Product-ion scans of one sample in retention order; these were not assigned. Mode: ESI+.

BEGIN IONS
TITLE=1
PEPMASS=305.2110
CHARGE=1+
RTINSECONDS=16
56.995 6
70.980 7
99.071 8
109.025 5
111.056 17
112.117 11
112.997 5
138.968 5
164.016 100
193.004 5
216.149 5
231.103 6
235.184 5
287.287 7
END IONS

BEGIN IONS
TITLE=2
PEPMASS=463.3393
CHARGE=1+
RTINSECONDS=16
57.010 10
72.937 26
85.018 10
91.089 11
149.053 10
167.065 19
224.805 17
300.241 10
344.324 16
359.873 38
360.271 13
361.048 95
362.065 100
432.081 33
END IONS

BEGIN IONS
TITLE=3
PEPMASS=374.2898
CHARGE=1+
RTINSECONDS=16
73.099 53
73.929 39
91.069 100
93.066 20
172.925 24
213.162 60
269.812 25
270.937 30
284.948 21
285.884 38
286.951 56
288.057 76
356.110 80
358.000 50
END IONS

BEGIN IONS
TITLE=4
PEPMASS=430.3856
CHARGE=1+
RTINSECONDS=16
73.092 100
84.981 38
90.954 57
98.977 71
148.938 32
167.037 45
203.231 30
204.238 31
340.906 41
342.186 51
359.007 67
359.766 97
360.101 77
364.021 37
END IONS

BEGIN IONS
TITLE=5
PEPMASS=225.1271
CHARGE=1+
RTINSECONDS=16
54.935 100
56.940 2
69.032 3
79.075 12
81.080 34
95.052 3
99.096 2
104.989 21
146.969 3
208.945 2
END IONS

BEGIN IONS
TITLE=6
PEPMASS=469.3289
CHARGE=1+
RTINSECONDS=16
59.052 29
86.044 35
120.859 31
182.112 38
210.097 100
220.771 26
276.855 41
326.299 27
334.792 58
344.032 29
393.214 29
423.476 42
428.006 26
451.199 66
END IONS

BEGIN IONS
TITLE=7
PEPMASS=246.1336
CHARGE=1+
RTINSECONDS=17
54.945 13
56.978 9
68.963 34
83.042 9
97.070 11
109.042 8
111.997 11
113.969 7
115.057 100
161.852 24
164.026 11
215.778 8
217.819 7
218.184 19
END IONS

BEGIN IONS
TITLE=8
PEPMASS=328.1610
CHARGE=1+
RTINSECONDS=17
57.000 5
91.042 12
99.117 18
111.069 3
149.131 5
153.961 3
209.107 3
221.037 87
225.088 27
227.950 4
229.039 4
234.084 11
238.990 100
251.142 3
END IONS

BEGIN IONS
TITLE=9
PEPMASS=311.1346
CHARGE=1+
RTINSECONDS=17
58.913 5
73.061 35
73.997 5
91.099 21
92.006 11
199.854 3
220.992 39
221.955 80
224.989 33
226.115 34
226.959 5
229.051 4
239.150 50
240.104 100
END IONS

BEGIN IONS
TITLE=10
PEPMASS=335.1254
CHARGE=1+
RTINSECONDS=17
69.052 47
95.003 86
101.098 61
120.976 90
149.077 46
150.118 77
153.067 60
171.205 97
194.862 50
203.045 100
236.191 65
282.810 61
294.074 56
318.353 60
END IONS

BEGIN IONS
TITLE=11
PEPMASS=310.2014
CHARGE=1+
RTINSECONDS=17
56.901 31
58.955 84
59.992 21
69.073 9
101.036 100
106.900 10
149.004 16
163.924 6
165.157 6
182.195 16
250.298 9
265.047 13
292.176 13
310.198 23
END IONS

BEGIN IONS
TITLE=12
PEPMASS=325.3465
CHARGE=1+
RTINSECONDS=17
56.970 100
68.987 21
83.025 41
85.056 70
90.927 20
111.038 37
113.099 22
123.088 28
137.089 23
163.005 34
185.162 20
209.202 33
289.197 36
307.099 24
END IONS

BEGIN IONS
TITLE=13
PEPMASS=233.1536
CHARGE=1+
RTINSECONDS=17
56.975 88
59.014 87
69.006 50
80.971 45
95.025 59
107.029 65
133.085 80
144.960 72
162.957 46
174.975 87
177.168 53
205.045 100
215.028 92
219.073 56
END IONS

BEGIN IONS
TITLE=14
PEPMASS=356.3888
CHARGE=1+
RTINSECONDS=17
56.894 19
73.042 61
73.930 12
84.997 8
91.053 95
92.043 11
161.027 24
235.024 8
249.138 26
253.078 12
269.952 13
285.053 17
285.892 100
304.064 9
END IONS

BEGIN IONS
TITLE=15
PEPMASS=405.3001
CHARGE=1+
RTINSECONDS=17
71.032 71
148.976 87
221.940 51
223.106 39
224.045 31
225.263 35
225.912 40
226.974 67
227.997 90
239.941 34
296.125 51
298.170 100
302.283 44
316.051 36
END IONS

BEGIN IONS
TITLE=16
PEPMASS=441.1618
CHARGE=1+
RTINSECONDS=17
58.956 9
99.019 100
100.053 21
182.020 10
242.109 10
248.898 5
268.033 5
301.250 7
335.210 7
352.239 14
352.812 6
353.272 18
396.033 7
424.147 5
END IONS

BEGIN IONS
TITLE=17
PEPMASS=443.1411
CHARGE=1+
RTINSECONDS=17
70.969 11
121.068 5
139.145 12
149.111 4
167.031 5
185.099 21
203.160 100
203.923 2
221.139 4
222.047 4
239.015 5
240.079 6
END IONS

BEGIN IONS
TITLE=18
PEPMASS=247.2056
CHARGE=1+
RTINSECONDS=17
54.914 21
56.955 22
68.995 16
97.094 19
100.061 30
107.119 17
109.058 33
115.099 24
148.929 13
150.993 11
163.205 32
176.989 17
223.928 100
229.229 36
END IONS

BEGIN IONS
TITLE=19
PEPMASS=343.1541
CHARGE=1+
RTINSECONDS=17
56.994 14
72.950 81
91.056 71
92.016 15
93.126 28
99.061 19
100.960 19
105.060 42
109.107 19
162.945 89
201.984 54
220.092 100
325.326 27
327.065 21
END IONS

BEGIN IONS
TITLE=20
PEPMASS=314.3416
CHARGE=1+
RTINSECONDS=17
54.920 83
56.982 4
79.029 4
81.094 47
91.036 63
92.059 40
96.963 2
99.090 15
100.010 2
149.047 29
150.042 21
153.014 4
225.099 100
225.976 3
END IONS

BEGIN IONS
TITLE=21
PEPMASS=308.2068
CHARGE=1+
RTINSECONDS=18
56.988 49
58.910 69
101.050 100
115.137 15
120.968 28
122.040 13
135.132 12
149.900 11
151.000 10
156.881 10
171.122 25
212.841 15
220.219 11
290.979 21
END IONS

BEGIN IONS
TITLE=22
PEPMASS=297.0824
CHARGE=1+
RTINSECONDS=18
56.959 19
72.958 18
73.995 10
86.925 10
90.949 20
92.095 13
93.028 10
97.111 10
99.121 28
225.100 13
226.041 40
227.187 61
228.040 100
283.931 17
END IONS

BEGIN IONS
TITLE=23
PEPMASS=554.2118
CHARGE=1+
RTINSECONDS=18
166.980 51
169.035 38
221.064 43
223.069 100
224.914 59
226.994 79
229.051 32
239.120 78
240.838 37
241.155 72
298.995 40
300.993 60
302.893 35
355.040 44
END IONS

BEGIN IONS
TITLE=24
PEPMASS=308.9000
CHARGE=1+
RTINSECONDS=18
56.972 13
58.901 100
83.119 3
91.001 3
101.069 3
109.039 4
117.041 8
123.045 13
137.070 4
177.074 2
209.756 3
212.915 4
253.063 2
291.230 9
END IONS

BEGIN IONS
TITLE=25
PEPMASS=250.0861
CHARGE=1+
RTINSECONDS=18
56.934 47
58.995 16
81.095 45
84.091 24
95.044 17
101.112 65
115.028 20
118.088 20
119.034 39
160.961 36
162.095 37
194.012 39
204.109 32
232.119 100
END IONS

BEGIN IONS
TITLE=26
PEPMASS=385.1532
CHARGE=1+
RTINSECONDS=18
72.970 17
91.042 20
148.939 23
167.003 19
221.222 15
223.156 36
225.089 52
226.054 33
226.960 100
228.911 18
239.076 28
240.115 17
241.038 45
297.123 19
END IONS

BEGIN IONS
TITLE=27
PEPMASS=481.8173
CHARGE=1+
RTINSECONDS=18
298.826 14
319.832 17
344.141 15
389.910 14
397.259 15
401.331 12
407.968 100
418.954 22
422.460 21
426.136 32
443.909 15
444.417 15
463.675 22
464.087 25
END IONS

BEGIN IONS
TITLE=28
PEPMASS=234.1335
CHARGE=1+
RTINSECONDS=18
42.945 7
44.951 16
56.891 7
83.035 13
98.984 8
101.022 12
111.074 49
128.928 11
147.064 16
155.022 81
159.162 8
172.972 100
216.183 6
217.150 87
END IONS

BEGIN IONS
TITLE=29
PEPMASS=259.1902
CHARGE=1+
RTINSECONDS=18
56.943 26
86.025 25
99.078 41
101.043 33
111.034 66
128.925 52
158.953 47
166.973 32
175.055 24
183.015 28
199.060 25
213.029 67
215.100 100
241.113 28
END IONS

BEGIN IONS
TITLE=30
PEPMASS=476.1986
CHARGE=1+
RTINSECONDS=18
149.041 40
221.992 30
223.038 45
225.821 51
227.080 71
239.187 31
240.198 56
242.166 38
297.081 38
298.092 77
300.130 29
301.881 67
370.066 31
372.040 100
END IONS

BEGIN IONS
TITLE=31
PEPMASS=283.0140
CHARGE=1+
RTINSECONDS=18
54.896 10
88.086 38
142.087 100
END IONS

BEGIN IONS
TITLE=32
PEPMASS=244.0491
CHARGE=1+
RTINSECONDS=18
54.900 77
69.002 4
73.029 25
83.066 100
85.011 14
112.041 11
132.004 5
148.902 4
159.882 40
162.020 6
180.143 5
188.021 8
215.965 15
226.103 11
END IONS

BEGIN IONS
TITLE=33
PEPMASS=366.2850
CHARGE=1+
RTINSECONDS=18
56.951 100
70.888 12
88.117 13
98.967 12
101.101 52
115.136 22
117.097 11
154.118 7
157.073 30
209.026 9
224.828 8
295.315 8
331.179 12
348.001 12
END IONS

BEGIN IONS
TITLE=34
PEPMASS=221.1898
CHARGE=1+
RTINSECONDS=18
73.062 100
74.969 6
91.105 97
93.044 2
95.014 10
105.030 3
137.083 3
142.960 4
179.068 3
207.022 4
END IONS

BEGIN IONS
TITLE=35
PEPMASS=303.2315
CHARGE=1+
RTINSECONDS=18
54.891 15
98.973 100
99.981 48
109.071 17
119.061 12
123.111 16
161.011 15
214.071 17
215.033 13
226.967 12
239.067 11
257.183 26
275.182 12
303.235 53
END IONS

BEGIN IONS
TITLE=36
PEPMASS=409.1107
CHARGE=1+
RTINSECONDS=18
56.930 10
68.935 6
97.085 6
111.106 4
176.943 8
228.976 100
270.990 80
284.897 6
335.058 6
338.286 7
348.839 5
363.064 5
367.158 6
398.892 5
END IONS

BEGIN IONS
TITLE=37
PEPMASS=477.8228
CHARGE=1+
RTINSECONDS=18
90.965 76
149.044 34
163.991 41
223.071 100
224.965 49
243.000 51
278.989 35
298.816 35
300.843 31
301.210 91
343.781 57
355.395 31
383.652 59
405.682 59
END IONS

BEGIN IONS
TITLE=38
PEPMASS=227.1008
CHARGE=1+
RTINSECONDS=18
54.995 100
56.924 2
72.930 20
83.033 49
121.060 3
123.043 3
209.075 5
END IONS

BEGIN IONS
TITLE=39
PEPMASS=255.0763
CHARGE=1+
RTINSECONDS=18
54.973 36
56.952 100
68.962 35
71.028 18
82.997 32
84.976 22
88.064 20
95.039 28
97.120 20
99.026 24
142.059 38
149.019 20
171.149 24
237.055 45
END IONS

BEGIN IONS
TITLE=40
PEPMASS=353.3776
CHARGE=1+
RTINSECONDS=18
54.965 10
69.078 15
70.995 27
82.997 12
85.010 16
96.991 15
99.008 100
100.021 29
111.110 17
123.072 9
222.030 6
230.151 17
282.931 7
335.060 15
END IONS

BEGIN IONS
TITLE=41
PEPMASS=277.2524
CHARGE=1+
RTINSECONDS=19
57.017 14
99.126 10
105.099 9
109.071 8
122.995 8
133.075 9
135.059 8
157.088 17
159.025 28
160.999 12
217.118 9
221.075 23
235.172 100
259.049 8
END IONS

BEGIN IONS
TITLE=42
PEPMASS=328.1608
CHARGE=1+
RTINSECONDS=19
56.958 2
91.024 2
98.988 100
139.063 2
149.027 3
175.015 10
176.860 4
221.225 4
222.083 7
226.083 6
231.218 2
239.097 2
240.049 17
269.152 3
END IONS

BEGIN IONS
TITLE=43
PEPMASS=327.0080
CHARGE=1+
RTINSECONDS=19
56.999 9
91.051 5
97.035 5
98.993 23
153.876 5
170.973 6
175.982 6
221.090 67
225.028 35
229.867 5
233.049 7
234.124 6
239.017 100
255.768 5
END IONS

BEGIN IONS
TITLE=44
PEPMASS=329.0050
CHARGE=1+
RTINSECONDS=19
57.069 13
90.970 100
98.963 49
109.135 9
148.998 68
161.030 9
201.192 10
203.073 9
205.122 12
221.227 10
223.136 25
226.987 11
239.105 11
241.075 24
END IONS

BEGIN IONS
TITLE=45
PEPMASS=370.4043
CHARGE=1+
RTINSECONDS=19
57.025 8
72.972 5
148.978 82
149.918 41
167.031 58
167.898 31
280.989 7
281.996 18
283.725 5
284.081 5
298.972 23
300.007 100
327.033 6
328.040 16
END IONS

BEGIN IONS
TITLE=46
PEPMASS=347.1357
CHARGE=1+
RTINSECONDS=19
83.967 19
95.093 21
99.034 36
108.025 54
109.075 40
137.146 22
193.022 15
223.948 100
227.070 19
270.840 24
285.114 20
286.976 24
291.025 17
329.164 21
END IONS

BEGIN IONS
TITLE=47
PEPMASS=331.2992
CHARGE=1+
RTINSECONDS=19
54.916 7
56.995 7
72.917 7
81.001 7
91.128 9
98.975 100
108.052 25
117.026 11
177.075 6
215.121 6
228.980 17
241.740 4
270.907 13
313.080 7
END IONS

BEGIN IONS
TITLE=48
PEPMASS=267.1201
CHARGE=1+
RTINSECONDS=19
54.931 33
57.009 100
81.080 26
82.968 34
84.966 57
95.023 51
98.920 54
109.085 30
123.161 34
147.006 33
189.023 26
193.077 28
225.118 25
249.064 95
END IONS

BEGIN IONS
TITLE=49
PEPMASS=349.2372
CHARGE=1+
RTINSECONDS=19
56.976 39
58.997 12
97.081 5
99.018 9
118.993 7
147.015 100
149.038 23
150.846 5
228.924 79
233.265 6
271.019 11
304.941 7
320.859 9
331.099 8
END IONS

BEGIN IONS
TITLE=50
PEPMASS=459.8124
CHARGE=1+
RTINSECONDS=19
91.922 32
149.187 48
150.005 57
166.953 56
221.117 69
222.044 62
224.976 100
226.056 89
239.164 51
240.054 92
295.920 63
299.044 42
299.691 42
300.121 86
END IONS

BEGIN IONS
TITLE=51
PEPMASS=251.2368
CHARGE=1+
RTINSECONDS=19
56.995 10
58.993 100
81.044 4
95.068 14
98.914 24
120.056 13
148.969 24
153.098 9
163.168 3
174.990 4
177.016 4
191.159 4
205.247 4
233.066 16
END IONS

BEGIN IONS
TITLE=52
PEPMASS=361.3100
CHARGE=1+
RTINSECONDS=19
71.001 58
84.999 43
99.044 35
100.089 25
101.010 33
110.987 29
115.037 30
129.030 100
132.978 28
157.030 25
185.099 36
240.990 27
301.145 31
343.047 54
END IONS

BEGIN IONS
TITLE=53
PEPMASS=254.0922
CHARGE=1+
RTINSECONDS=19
56.951 34
59.048 13
71.040 11
87.119 12
92.975 11
95.002 21
97.061 11
99.087 15
142.004 10
145.178 11
161.073 12
230.005 14
235.988 21
254.091 100
END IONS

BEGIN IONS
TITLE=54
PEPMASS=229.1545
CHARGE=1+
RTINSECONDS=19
55.069 15
66.961 5
69.049 26
83.117 7
88.000 8
95.116 7
100.087 100
105.009 5
107.991 46
114.062 14
115.007 12
151.043 6
173.145 4
211.107 5
END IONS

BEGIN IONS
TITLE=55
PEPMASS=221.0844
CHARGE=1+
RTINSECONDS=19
44.909 4
68.994 4
72.959 27
75.057 8
91.059 23
92.041 5
93.000 12
107.122 4
120.947 4
148.974 100
163.120 4
177.072 7
205.080 6
208.979 8
END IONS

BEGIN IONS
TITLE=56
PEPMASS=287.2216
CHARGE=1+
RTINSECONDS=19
54.971 24
69.042 50
71.064 17
84.966 14
98.988 100
125.012 26
161.122 12
161.796 15
175.091 14
213.128 19
217.051 17
268.773 14
269.087 13
270.985 15
END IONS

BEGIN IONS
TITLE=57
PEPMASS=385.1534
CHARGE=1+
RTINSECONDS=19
71.054 21
72.957 32
91.129 14
101.042 30
111.021 61
128.981 100
147.018 78
149.059 19
223.102 15
226.900 27
227.975 40
241.069 15
284.758 17
354.950 25
END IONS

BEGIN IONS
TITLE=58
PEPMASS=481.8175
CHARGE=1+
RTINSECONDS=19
228.157 18
251.998 12
304.179 13
325.957 12
341.918 14
356.737 15
376.841 11
396.732 18
408.222 39
408.860 100
426.727 42
433.757 13
453.495 17
465.171 11
END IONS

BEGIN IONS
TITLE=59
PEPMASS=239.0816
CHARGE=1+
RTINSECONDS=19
44.973 20
56.935 19
69.082 7
73.071 43
80.961 6
89.104 19
91.003 38
95.087 8
105.065 19
123.088 11
133.022 8
137.092 7
149.004 11
221.037 100
END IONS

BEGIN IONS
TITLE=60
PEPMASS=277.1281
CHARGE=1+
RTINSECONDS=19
56.956 38
95.114 14
133.068 17
157.017 67
159.070 27
160.930 23
170.904 15
179.042 20
183.209 20
217.163 13
221.143 36
231.145 13
235.166 100
258.964 13
END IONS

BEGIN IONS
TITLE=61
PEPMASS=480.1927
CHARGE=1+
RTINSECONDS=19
149.882 21
167.025 34
222.965 31
226.846 28
227.941 27
239.105 51
241.024 100
282.871 27
284.936 60
297.142 41
299.087 70
303.010 28
357.007 35
371.159 34
END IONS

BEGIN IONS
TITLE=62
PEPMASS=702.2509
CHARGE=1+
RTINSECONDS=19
64.885 23
90.894 29
220.873 26
222.143 37
224.971 58
225.882 53
228.792 33
239.177 100
241.092 30
296.001 23
298.941 41
301.060 83
371.179 25
394.816 39
END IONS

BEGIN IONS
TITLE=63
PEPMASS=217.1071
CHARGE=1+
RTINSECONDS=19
76.977 18
95.019 100
105.050 16
140.996 35
203.140 2
END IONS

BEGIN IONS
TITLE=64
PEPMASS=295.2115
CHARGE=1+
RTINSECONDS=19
56.996 3
73.043 21
91.033 22
225.062 100
227.031 17
END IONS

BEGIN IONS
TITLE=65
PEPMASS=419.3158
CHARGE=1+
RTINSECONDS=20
56.926 20
57.985 12
70.954 11
85.061 11
119.985 6
148.941 12
150.027 16
150.900 8
171.055 100
172.046 65
187.125 6
210.941 10
328.940 5
403.182 11
END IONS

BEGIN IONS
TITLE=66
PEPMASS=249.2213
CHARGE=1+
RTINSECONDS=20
57.058 36
86.110 20
94.983 13
105.010 18
117.983 62
121.153 14
123.058 19
133.043 25
137.058 26
149.064 15
161.135 93
189.097 22
193.100 100
203.005 13
END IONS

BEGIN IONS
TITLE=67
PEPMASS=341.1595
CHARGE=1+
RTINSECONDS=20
56.931 20
68.999 8
71.074 9
73.070 100
74.031 24
83.045 7
92.034 26
98.952 72
121.141 6
134.085 5
181.778 6
264.944 6
325.929 34
326.272 11
END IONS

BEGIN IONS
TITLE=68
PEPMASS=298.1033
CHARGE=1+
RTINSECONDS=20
55.005 29
58.062 14
73.036 44
90.948 27
91.971 13
99.130 39
226.087 69
227.006 54
228.053 100
229.072 16
229.943 21
281.761 15
282.218 16
283.999 29
END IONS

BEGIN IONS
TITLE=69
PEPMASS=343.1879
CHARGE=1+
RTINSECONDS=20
57.013 15
73.044 54
73.969 9
91.079 48
100.971 9
104.973 36
111.026 15
115.044 9
163.063 100
202.034 20
220.085 19
243.129 9
283.166 9
327.132 23
END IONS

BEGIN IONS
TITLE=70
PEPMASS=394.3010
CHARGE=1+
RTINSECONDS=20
115.053 47
151.079 37
169.085 41
191.140 84
214.073 39
223.055 49
235.226 51
247.202 42
253.222 54
281.069 40
296.117 37
303.246 58
359.403 100
376.195 58
END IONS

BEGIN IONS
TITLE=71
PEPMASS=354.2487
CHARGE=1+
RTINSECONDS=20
56.906 41
73.045 15
84.090 16
87.014 100
100.923 23
161.114 14
163.085 14
224.898 16
231.199 20
247.037 17
291.094 14
319.281 25
336.037 29
336.351 23
END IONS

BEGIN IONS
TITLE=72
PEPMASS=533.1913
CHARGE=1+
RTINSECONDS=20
149.103 43
166.900 20
221.167 78
222.148 22
223.025 55
225.041 70
227.123 34
238.099 20
239.073 100
241.073 48
281.260 24
298.978 20
301.045 30
370.971 31
END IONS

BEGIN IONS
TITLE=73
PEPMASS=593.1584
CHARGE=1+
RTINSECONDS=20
73.041 42
132.929 22
166.841 23
168.992 21
239.015 48
252.831 30
299.153 58
314.952 23
354.969 100
356.948 22
454.949 21
502.990 23
539.151 24
575.014 24
END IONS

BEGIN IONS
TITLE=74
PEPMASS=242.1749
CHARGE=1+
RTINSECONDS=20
57.038 32
86.058 54
88.118 31
95.063 29
114.008 42
126.061 40
151.022 21
157.890 100
159.931 45
161.154 25
172.020 19
213.998 29
216.123 61
224.022 24
END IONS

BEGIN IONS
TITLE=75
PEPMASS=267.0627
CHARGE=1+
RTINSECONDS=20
56.979 100
69.026 46
81.013 27
84.976 31
94.997 38
97.001 28
99.107 61
109.029 41
125.066 27
137.146 36
151.110 27
179.159 27
225.122 28
249.091 83
END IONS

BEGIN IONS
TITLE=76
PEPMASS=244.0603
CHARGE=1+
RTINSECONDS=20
54.953 87
73.022 28
82.967 100
84.940 10
111.946 10
129.947 8
141.106 12
157.905 7
159.849 42
162.032 8
170.030 9
187.996 8
215.992 15
226.166 9
END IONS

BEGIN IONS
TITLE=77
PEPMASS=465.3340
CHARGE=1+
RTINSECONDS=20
72.975 19
225.196 21
342.838 13
343.984 15
345.955 14
359.684 13
360.100 44
360.764 33
361.177 45
362.007 100
362.323 25
384.052 15
429.081 13
432.022 78
END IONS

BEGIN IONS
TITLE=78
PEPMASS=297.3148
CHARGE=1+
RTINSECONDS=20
54.893 32
57.009 17
68.978 13
71.075 10
73.016 19
75.002 10
81.095 12
91.058 25
93.010 10
225.078 37
226.040 27
227.000 100
228.928 18
283.085 11
END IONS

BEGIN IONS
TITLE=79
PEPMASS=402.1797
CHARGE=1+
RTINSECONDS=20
56.957 59
71.036 59
149.015 55
168.085 45
225.096 64
225.926 67
227.059 58
228.095 69
239.915 57
241.061 53
242.155 61
297.040 50
298.071 100
302.116 63
END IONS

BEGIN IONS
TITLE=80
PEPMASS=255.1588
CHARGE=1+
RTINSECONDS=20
54.925 23
56.984 100
68.986 63
71.007 24
83.050 51
85.004 28
95.032 24
98.981 25
109.093 27
111.112 34
135.142 31
167.057 24
179.111 23
237.087 31
END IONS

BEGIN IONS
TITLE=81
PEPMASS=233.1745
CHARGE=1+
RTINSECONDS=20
57.004 100
59.002 60
69.055 59
71.025 33
80.994 39
109.032 46
118.988 47
131.071 42
146.861 36
148.997 36
159.055 58
162.886 33
177.013 40
215.087 60
END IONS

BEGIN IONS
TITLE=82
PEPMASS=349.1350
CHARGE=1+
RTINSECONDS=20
57.016 15
109.133 8
113.038 5
121.133 7
147.083 100
148.998 12
163.015 10
201.989 5
210.780 7
219.168 5
228.977 71
247.040 6
261.059 5
313.311 7
END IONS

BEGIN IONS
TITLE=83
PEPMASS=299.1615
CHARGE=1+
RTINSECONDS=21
57.018 16
69.085 12
70.997 12
81.100 13
83.053 22
85.071 15
95.119 11
111.110 14
227.086 20
228.031 12
229.118 17
281.120 100
283.096 56
284.966 17
END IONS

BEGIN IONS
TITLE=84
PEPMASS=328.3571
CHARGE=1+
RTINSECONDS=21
56.903 11
73.051 7
82.995 5
91.042 6
99.047 7
123.149 4
221.062 91
225.148 32
226.881 10
234.031 4
239.026 100
239.764 6
295.209 4
310.130 4
END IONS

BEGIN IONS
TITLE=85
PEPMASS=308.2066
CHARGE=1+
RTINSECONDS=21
57.069 13
58.926 100
71.039 2
82.953 2
95.008 2
108.925 3
117.119 8
123.022 8
151.132 3
182.980 2
193.089 2
249.144 2
END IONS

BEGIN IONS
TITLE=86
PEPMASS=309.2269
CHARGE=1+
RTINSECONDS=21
54.985 2
57.065 5
68.968 4
73.054 19
90.995 18
100.990 2
109.072 2
221.092 70
225.028 44
227.095 6
239.016 100
293.152 2
END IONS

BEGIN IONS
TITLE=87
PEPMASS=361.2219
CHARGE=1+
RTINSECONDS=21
57.088 29
69.018 33
81.028 33
83.052 27
99.062 72
100.989 28
105.054 26
121.137 49
122.978 33
128.905 44
163.026 24
185.130 100
342.866 50
343.289 44
END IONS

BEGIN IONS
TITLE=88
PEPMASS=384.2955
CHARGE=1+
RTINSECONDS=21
57.016 23
58.959 100
71.055 9
81.013 9
88.028 10
117.081 26
142.017 12
149.918 9
155.074 10
183.996 15
224.781 10
233.108 9
250.811 11
262.899 12
END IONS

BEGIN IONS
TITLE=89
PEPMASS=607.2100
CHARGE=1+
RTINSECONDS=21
72.921 16
167.182 18
221.071 43
222.156 17
224.947 100
226.026 45
239.098 57
239.958 39
295.034 35
296.099 22
299.966 30
370.332 19
478.768 19
564.366 18
END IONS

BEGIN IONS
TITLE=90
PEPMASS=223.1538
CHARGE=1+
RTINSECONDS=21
56.980 4
72.982 26
75.043 11
91.084 32
93.042 14
95.105 3
98.930 3
107.011 4
121.071 4
148.913 100
163.065 4
177.010 9
205.106 5
209.041 8
END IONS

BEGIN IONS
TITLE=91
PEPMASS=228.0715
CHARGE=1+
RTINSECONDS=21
54.958 100
55.968 60
56.912 19
59.949 20
72.971 23
73.974 12
83.025 45
84.052 44
88.125 15
94.986 13
123.118 12
175.104 11
200.040 21
210.048 11
END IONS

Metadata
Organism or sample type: Homo sapiens
MS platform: Orbitrap Eclipse
Preparation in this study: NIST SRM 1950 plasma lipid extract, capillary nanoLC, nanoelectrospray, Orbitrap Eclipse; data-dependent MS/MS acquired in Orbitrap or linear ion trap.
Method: MS/MS in quadrupole linear ion trap
Material: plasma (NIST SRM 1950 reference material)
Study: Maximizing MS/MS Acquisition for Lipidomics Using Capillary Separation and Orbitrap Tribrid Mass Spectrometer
